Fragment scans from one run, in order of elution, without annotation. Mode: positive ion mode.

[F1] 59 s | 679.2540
337.1015 <464>
338.1052 <107>
364.9244 <31>
365.1336 <1000>
366.1388 <227>
422.3163 <37>

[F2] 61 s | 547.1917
205.0225 <35>
233.0672 <148>
241.0171 <38>
283.0220 <38>
335.2200 <31>
337.1017 <1000>
338.0639 <55>
338.1034 <173>
339.1055 <39>
365.1215 <35>
400.0037 <33>
429.0751 <44>

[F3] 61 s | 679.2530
337.0359 <64>
337.1042 <516>
338.1052 <76>
365.0329 <32>
365.1338 <1000>
366.1404 <267>
367.1182 <53>
367.1537 <43>

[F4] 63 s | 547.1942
233.0507 <37>
233.0787 <198>
329.0972 <32>
337.0268 <95>
337.1030 <1000>
338.0445 <43>
338.1094 <107>
339.1120 <36>
415.0603 <31>

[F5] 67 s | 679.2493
105.0319 <143>
163.0744 <1000>
164.0788 <106>
341.0664 <32>

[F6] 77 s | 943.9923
164.9037 <132>
337.1075 <284>
426.4725 <132>
489.8837 <70>
529.0377 <117>
601.9365 <149>
602.9860 <102>
674.6615 <88>
679.9716 <111>
748.8714 <102>
748.9561 <64>
751.8706 <111>
836.0467 <85>
884.9199 <108>
908.9025 <88>
942.0287 <123>
944.0012 <1000>

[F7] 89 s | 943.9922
183.1008 <124>
188.2411 <49>
205.0489 <33>
217.0701 <24>
261.1197 <68>
442.5037 <108>
451.4961 <106>
485.8655 <75>
498.8355 <57>
524.1358 <64>
661.3502 <33>
769.9882 <88>
786.9496 <31>
790.9542 <60>
828.8979 <44>
850.7612 <36>
902.0057 <77>
928.3458 <44>
943.9979 <1000>

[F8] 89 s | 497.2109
171.1093 <76>
211.0547 <65>
217.0800 <113>
218.0812 <54>
235.1015 <67>
237.0477 <53>
247.0965 <90>
251.1214 <47>
261.0889 <109>
262.1092 <56>
335.1414 <87>
337.0083 <93>
337.0461 <124>
337.0972 <1000>
337.2299 <85>
338.1078 <248>
339.1202 <116>
341.9624 <73>
365.0966 <50>
371.0388 <71>
381.0951 <70>
480.3214 <48>

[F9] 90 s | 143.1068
85.0639 <154>
101.0649 <137>
108.0932 <126>
125.0952 <236>
126.0952 <71>
143.1103 <1000>

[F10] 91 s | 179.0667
97.0677 <30>
105.0281 <39>
105.0672 <35>
114.0898 <58>
125.0921 <52>
133.0499 <48>
138.0754 <52>
146.0369 <53>
147.0357 <43>
149.9816 <44>
149.9978 <42>
154.9906 <44>
179.0655 <1000>

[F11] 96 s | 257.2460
97.1017 <287>
109.0608 <226>
121.1035 <203>
129.0231 <47>
135.1169 <253>
141.0818 <172>
163.0729 <189>
191.0047 <112>
193.0587 <169>
193.1217 <115>
197.1217 <213>
239.1144 <344>
239.1732 <128>
241.1377 <112>
247.0907 <142>
257.2491 <1000>

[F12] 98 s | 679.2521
164.0662 <39>
291.7909 <40>
337.0266 <87>
337.1050 <551>
338.0606 <45>
338.1116 <65>
365.0701 <151>
365.1349 <1000>
366.1420 <234>
381.0754 <38>
415.0667 <34>

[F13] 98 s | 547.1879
233.0469 <45>
233.0781 <106>
337.0259 <41>
337.1056 <1000>
338.1093 <109>
339.0634 <31>

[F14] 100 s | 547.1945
233.0789 <86>
337.1045 <1000>
338.0874 <117>
338.1130 <148>
393.0502 <34>
449.1251 <40>

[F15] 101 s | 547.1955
233.0453 <39>
233.0770 <138>
337.0609 <121>
337.1030 <1000>
338.0942 <105>
339.1252 <44>

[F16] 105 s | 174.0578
85.1031 <177>
109.0995 <237>
127.0679 <206>
130.1199 <165>
137.0576 <231>
150.0154 <41>
174.0548 <1000>

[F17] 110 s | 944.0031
223.0941 <131>
256.9684 <83>
283.0382 <173>
285.8390 <115>
293.0395 <90>
337.0811 <104>
339.9006 <97>
399.9964 <95>
472.9494 <95>
521.9240 <95>
565.9443 <122>
604.5223 <29>
610.9676 <56>
631.1804 <126>
661.1171 <74>
781.0924 <47>
902.0093 <151>
903.1710 <72>
940.9625 <151>
943.9902 <1000>

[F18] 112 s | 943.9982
253.1132 <138>
326.1280 <65>
472.9365 <48>
510.1432 <136>
525.1778 <40>
586.6617 <88>
664.3221 <136>
718.1768 <68>
775.7890 <136>
822.8071 <55>
870.7496 <75>
935.9808 <95>
936.5174 <30>
936.7560 <93>
943.9927 <1000>

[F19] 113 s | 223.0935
93.0631 <58>
95.0853 <59>
189.1222 <103>
200.9740 <41>
212.0827 <43>
223.0910 <1000>

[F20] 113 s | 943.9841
175.9692 <89>
257.1322 <75>
293.1757 <64>
378.9819 <100>
387.9891 <75>
439.1673 <66>
441.0479 <82>
505.0735 <104>
523.8731 <52>
535.0495 <55>
536.1722 <66>
544.9614 <47>
593.0933 <32>
654.0334 <64>
752.7338 <88>
827.9825 <81>
834.0117 <45>
939.5853 <34>
943.9907 <1000>

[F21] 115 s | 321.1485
145.0912 <138>
155.0656 <148>
161.1348 <123>
235.0552 <177>
249.0736 <125>
249.9844 <79>
259.1236 <148>
297.1204 <133>
303.0883 <135>
303.1319 <302>
304.1468 <102>
319.1472 <184>
319.2148 <189>
321.1526 <1000>

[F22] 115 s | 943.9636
322.9807 <1000>
500.0217 <500>
546.9648 <660>
601.1113 <500>
653.2611 <460>
677.9196 <420>
729.1777 <680>
738.0267 <520>
780.0142 <660>
785.1278 <720>
867.8105 <720>
887.0762 <880>

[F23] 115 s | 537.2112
223.0858 <83>
225.1064 <41>
225.1276 <52>
267.1363 <36>
273.0641 <56>
275.0600 <32>
281.0977 <39>
303.0864 <44>
307.1297 <40>
324.2001 <34>
336.9985 <41>
337.1056 <1000>
338.0750 <85>
338.1050 <262>
339.0297 <45>
339.1014 <111>
460.1049 <39>
488.2413 <45>
496.0631 <34>
510.0640 <41>
521.2921 <34>
535.1821 <31>

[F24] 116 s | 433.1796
120.0620 <93>
156.9953 <149>
176.0577 <76>
195.9569 <84>
196.1055 <89>
199.9300 <102>
223.0380 <96>
223.0765 <291>
225.1064 <182>
232.0783 <67>
233.0175 <64>
233.0746 <1000>
234.0802 <176>
235.1130 <109>
238.0515 <124>
247.0559 <102>
261.0941 <75>
271.0832 <111>
295.0469 <116>
337.0151 <169>
415.0957 <122>
415.1212 <91>

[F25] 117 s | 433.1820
184.1028 <52>
201.1274 <57>
211.1044 <87>
215.9788 <55>
223.0720 <99>
223.0922 <187>
225.0999 <95>
227.1004 <40>
233.0756 <1000>
234.0748 <165>
235.0891 <53>
260.0287 <83>
261.0993 <60>
267.0280 <74>
319.1726 <47>
335.1032 <62>
352.2214 <60>
366.1461 <45>
391.0769 <46>
416.1942 <38>
417.0045 <52>
431.0477 <82>

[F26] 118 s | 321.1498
188.1266 <82>
191.0648 <93>
225.0035 <82>
267.0833 <82>
276.2298 <40>
280.0825 <38>
293.1243 <74>
301.8550 <65>
303.0777 <74>
303.1460 <316>
303.8796 <21>
303.9028 <44>
304.0668 <112>
319.1399 <88>
319.1828 <76>
319.2343 <219>
321.1525 <1000>

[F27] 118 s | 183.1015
93.0687 <42>
95.0856 <109>
99.0497 <44>
101.0525 <35>
109.1049 <135>
113.9683 <58>
123.0891 <75>
124.0840 <73>
125.0555 <58>
138.0992 <47>
143.9632 <49>
147.0783 <90>
151.0461 <26>
155.1189 <67>
159.9698 <74>
165.0500 <81>
165.0872 <224>
166.0795 <51>
167.0659 <34>
177.9845 <34>
183.0977 <1000>

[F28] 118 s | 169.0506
106.0626 <192>
123.0716 <130>
126.0326 <90>
137.0341 <35>
141.0574 <173>
151.0824 <162>
169.0530 <1000>

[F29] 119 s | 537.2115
162.9777 <33>
223.0831 <39>
223.1024 <31>
225.1101 <69>
337.0656 <164>
337.1049 <1000>
338.1112 <87>
339.1007 <31>
365.1307 <121>

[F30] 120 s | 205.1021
95.0866 <77>
123.0401 <109>
123.0767 <335>
144.0980 <188>
169.0710 <291>
187.0686 <262>
187.0944 <1000>
188.0852 <201>
188.1062 <153>

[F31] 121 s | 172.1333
112.1065 <271>
112.1197 <188>
126.9566 <131>
131.9857 <118>
139.0382 <169>
150.0071 <233>
165.9932 <220>
172.1311 <1000>

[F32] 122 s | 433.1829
93.0704 <182>
149.0667 <134>
172.1088 <137>
217.0401 <169>
217.0692 <150>
223.0939 <748>
224.1190 <137>
226.9745 <182>
227.0768 <169>
233.0401 <383>
233.0833 <1000>
234.0697 <204>
235.0829 <243>
261.1021 <351>
271.0968 <160>
282.0176 <137>
283.0953 <144>
295.1191 <172>
303.0885 <182>
314.1925 <163>
376.1145 <182>
401.1010 <144>

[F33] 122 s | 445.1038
131.9929 <165>
149.0559 <129>
190.1398 <100>
217.0469 <97>
217.0899 <92>
225.1033 <192>
233.0774 <1000>
234.0598 <124>
242.9240 <141>
251.0017 <117>
261.1159 <290>
263.0203 <126>
265.1237 <105>
268.1245 <136>
277.0703 <102>
277.0874 <134>
296.0465 <90>
399.0659 <122>
417.1033 <136>
429.0716 <112>
429.2479 <122>
443.1867 <105>

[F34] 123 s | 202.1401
87.0364 <643>
139.0750 <488>
156.1378 <357>
158.1589 <976>
183.0992 <1000>
184.1030 <691>
184.1360 <774>
185.0743 <583>

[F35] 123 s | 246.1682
97.0645 <223>
132.0347 <219>
141.0893 <215>
170.1048 <299>
187.0912 <167>
198.0722 <287>
227.1330 <116>
235.0480 <211>
241.0739 <171>
246.1655 <1000>

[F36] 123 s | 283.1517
98.1042 <348>
121.0806 <268>
125.0952 <299>
133.0776 <525>
147.1034 <226>
167.0688 <220>
167.1453 <305>
170.0877 <390>
181.0830 <396>
183.0902 <299>
185.1993 <213>
207.0569 <262>
224.0853 <293>
239.1474 <287>
241.0446 <244>
257.0476 <220>
259.0475 <445>
265.1342 <232>
265.1708 <500>
265.2578 <1000>
267.1626 <244>
277.0189 <305>

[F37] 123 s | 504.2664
119.0797 <61>
137.0914 <61>
165.0183 <65>
170.1168 <78>
172.1160 <66>
172.1333 <73>
187.0611 <65>
190.1426 <1000>
191.1362 <137>
209.1057 <93>
233.0827 <126>
233.1271 <69>
235.0516 <245>
262.1607 <71>
285.0584 <78>
295.0917 <61>
335.0631 <62>
337.0567 <79>
337.1098 <66>
361.1644 <68>
401.0106 <70>
449.1419 <100>

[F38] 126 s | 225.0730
121.0721 <54>
147.0823 <82>
161.1283 <84>
164.0715 <89>
165.0031 <69>
167.0804 <87>
169.0562 <66>
170.0531 <74>
181.0400 <44>
181.0738 <76>
191.0556 <63>
195.0589 <53>
207.0122 <91>
207.1474 <89>
209.1074 <79>
209.1348 <82>
220.0546 <105>
223.0567 <125>
225.0739 <1000>

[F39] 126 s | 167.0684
81.0709 <134>
84.9580 <201>
125.0630 <148>
141.0484 <91>
167.0668 <1000>

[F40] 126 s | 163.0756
88.9012 <96>
105.0310 <500>
127.0732 <182>
163.0791 <1000>

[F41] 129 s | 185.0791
97.0476 <128>
98.0907 <176>
121.0667 <68>
121.1013 <217>
124.0511 <188>
136.9588 <101>
142.9717 <86>
149.0864 <208>
153.0585 <298>
158.0936 <74>
161.9618 <113>
167.0646 <152>
167.1055 <131>
168.0614 <149>
169.0870 <143>
170.0562 <202>
185.0759 <1000>

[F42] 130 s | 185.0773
107.0716 <609>
125.0545 <920>
126.1184 <1000>
139.1139 <920>
141.9500 <644>
144.1430 <689>
153.0565 <977>
154.0654 <609>
161.0031 <655>
167.0797 <379>
167.1124 <621>
168.1623 <126>
172.0310 <678>

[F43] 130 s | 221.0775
105.0322 <283>
106.0404 <218>
120.0856 <171>
152.0708 <173>
163.0746 <178>
203.1006 <105>
221.0755 <1000>

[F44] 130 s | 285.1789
95.0842 <70>
111.0541 <61>
115.0743 <105>
152.1066 <55>
171.1122 <54>
177.1447 <82>
186.0691 <85>
215.0218 <57>
219.0483 <52>
221.1673 <86>
223.0543 <117>
231.1128 <85>
237.1533 <113>
243.0392 <68>
243.1161 <55>
249.1595 <151>
255.2062 <60>
266.2394 <61>
267.1867 <63>
268.1306 <54>
283.1369 <92>
285.1767 <1000>

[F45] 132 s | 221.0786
105.0327 <115>
125.0550 <33>
149.0957 <115>
182.0419 <175>
190.1399 <145>
193.0704 <121>
197.0759 <106>
221.0822 <1000>

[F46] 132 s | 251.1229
191.0656 <123>
197.0070 <93>
203.0613 <73>
209.9434 <66>
214.1364 <121>
216.0112 <109>
227.1608 <64>
249.1988 <130>
251.1198 <1000>

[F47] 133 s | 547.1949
171.1244 <46>
183.0361 <48>
231.0637 <37>
233.0774 <212>
337.0046 <38>
337.1016 <1000>
338.0746 <57>
338.1097 <228>
339.1252 <54>
367.0522 <36>

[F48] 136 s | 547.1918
233.0434 <45>
233.0756 <180>
254.9676 <30>
267.0574 <31>
337.1048 <1000>
338.0955 <128>
365.1270 <53>

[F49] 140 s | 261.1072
120.0809 <60>
146.0274 <47>
146.0455 <181>
161.0871 <57>
171.1034 <48>
171.1640 <58>
173.1141 <77>
184.1260 <65>
188.1302 <48>
189.0312 <58>
196.1370 <47>
198.1530 <46>
200.1702 <59>
207.1369 <48>
214.1470 <52>
215.1208 <52>
226.1452 <92>
243.0259 <54>
243.1747 <53>
243.2010 <53>
259.2510 <51>
261.1080 <1000>

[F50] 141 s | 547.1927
204.1590 <34>
233.0754 <153>
283.0232 <36>
337.0041 <30>
337.1041 <1000>
338.1020 <109>
365.1283 <46>

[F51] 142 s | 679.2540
337.0532 <69>
337.1029 <554>
338.0639 <34>
338.1082 <77>
340.1206 <30>
365.1341 <1000>
366.1381 <264>
367.1518 <51>

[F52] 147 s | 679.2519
337.1045 <595>
338.1099 <120>
364.9695 <30>
365.1325 <1000>
366.1385 <185>
367.1350 <61>

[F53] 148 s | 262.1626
93.0718 <52>
102.0597 <78>
107.0835 <84>
142.1294 <42>
144.0810 <88>
151.0735 <45>
156.1091 <59>
163.9546 <37>
167.0391 <21>
170.1095 <35>
198.1259 <16>
207.1008 <55>
209.1128 <69>
226.1367 <29>
227.1193 <51>
227.1626 <41>
233.0655 <28>
243.1222 <141>
244.1163 <30>
245.0507 <30>
245.1802 <35>
262.1644 <1000>

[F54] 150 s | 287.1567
93.0693 <135>
115.0821 <161>
117.0707 <125>
154.1171 <125>
156.0627 <154>
157.0625 <121>
172.0598 <927>
172.1257 <113>
195.1000 <187>
204.1747 <113>
207.1167 <137>
209.0071 <170>
213.0676 <113>
227.1745 <116>
233.1004 <123>
243.1571 <158>
245.0575 <137>
251.0853 <140>
251.2015 <128>
268.1636 <158>
285.1532 <175>
287.1592 <1000>

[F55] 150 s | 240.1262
81.0694 <126>
95.0887 <126>
99.0298 <203>
105.0637 <121>
108.0492 <236>
111.0454 <151>
121.0998 <173>
127.0316 <148>
127.0710 <118>
153.0949 <181>
163.0755 <1000>
164.0773 <311>
177.0822 <135>
178.0802 <135>
185.0869 <118>
191.1018 <118>
195.0955 <203>
195.1492 <143>
203.0675 <168>
205.1275 <118>
221.1064 <126>
223.1360 <187>

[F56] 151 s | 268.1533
95.0802 <357>
97.0374 <401>
107.0426 <414>
111.9070 <370>
112.0882 <389>
137.0516 <344>
153.0581 <306>
168.0313 <350>
179.0977 <331>
202.0553 <325>
207.1185 <408>
209.0517 <236>
210.1127 <255>
225.0121 <382>
229.2319 <312>
231.0794 <217>
233.1676 <268>
249.1079 <1000>
249.1620 <204>
250.1470 <414>
251.1327 <280>
261.1265 <331>

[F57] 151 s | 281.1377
95.0811 <354>
97.0840 <367>
100.0468 <440>
109.1011 <393>
111.1096 <373>
123.0644 <400>
124.0877 <420>
125.0954 <447>
130.0481 <400>
143.0927 <453>
153.1650 <427>
167.0485 <387>
173.1313 <393>
183.1285 <387>
213.1277 <393>
219.0673 <360>
220.1136 <347>
258.0463 <460>
263.2344 <480>
265.1313 <1000>
279.0828 <527>
279.1407 <453>

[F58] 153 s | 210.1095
99.0494 <31>
105.0345 <238>
105.0743 <50>
108.0357 <50>
121.0562 <41>
122.9897 <40>
123.1073 <60>
134.1025 <37>
149.0605 <390>
150.0674 <54>
164.0903 <27>
165.1444 <16>
165.1726 <21>
166.0624 <39>
184.1219 <43>
191.0609 <36>
191.1101 <56>
192.1537 <36>
193.0928 <40>
194.0499 <48>
203.8902 <23>
210.1089 <1000>

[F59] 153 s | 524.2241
107.0387 <61>
196.9670 <62>
210.1115 <119>
265.1367 <70>
267.1496 <80>
281.1250 <98>
296.9979 <77>
303.0753 <66>
309.1263 <66>
315.1534 <80>
335.1105 <64>
335.1689 <75>
336.9380 <62>
337.0051 <78>
337.1052 <1000>
338.0625 <67>
338.1030 <139>
342.7261 <73>
357.0409 <90>
365.1202 <233>
365.1576 <59>
366.1206 <95>

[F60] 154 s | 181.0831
95.0462 <83>
95.0866 <82>
98.9718 <99>
110.0372 <87>
123.0747 <72>
125.0982 <130>
133.9741 <58>
141.9417 <37>
141.9588 <103>
153.0985 <99>
157.9792 <105>
159.9711 <58>
163.0930 <103>
163.1130 <91>
175.9811 <153>
181.0822 <1000>

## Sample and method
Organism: Homo sapiens
MS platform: maXis
Study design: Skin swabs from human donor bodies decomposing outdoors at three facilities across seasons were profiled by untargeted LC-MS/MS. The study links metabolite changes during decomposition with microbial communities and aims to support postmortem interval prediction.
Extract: 80% methanol
Treatment: decomposition of donor body outdoors
Clinical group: deceased
Method: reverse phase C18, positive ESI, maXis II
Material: skin swab
Dataset: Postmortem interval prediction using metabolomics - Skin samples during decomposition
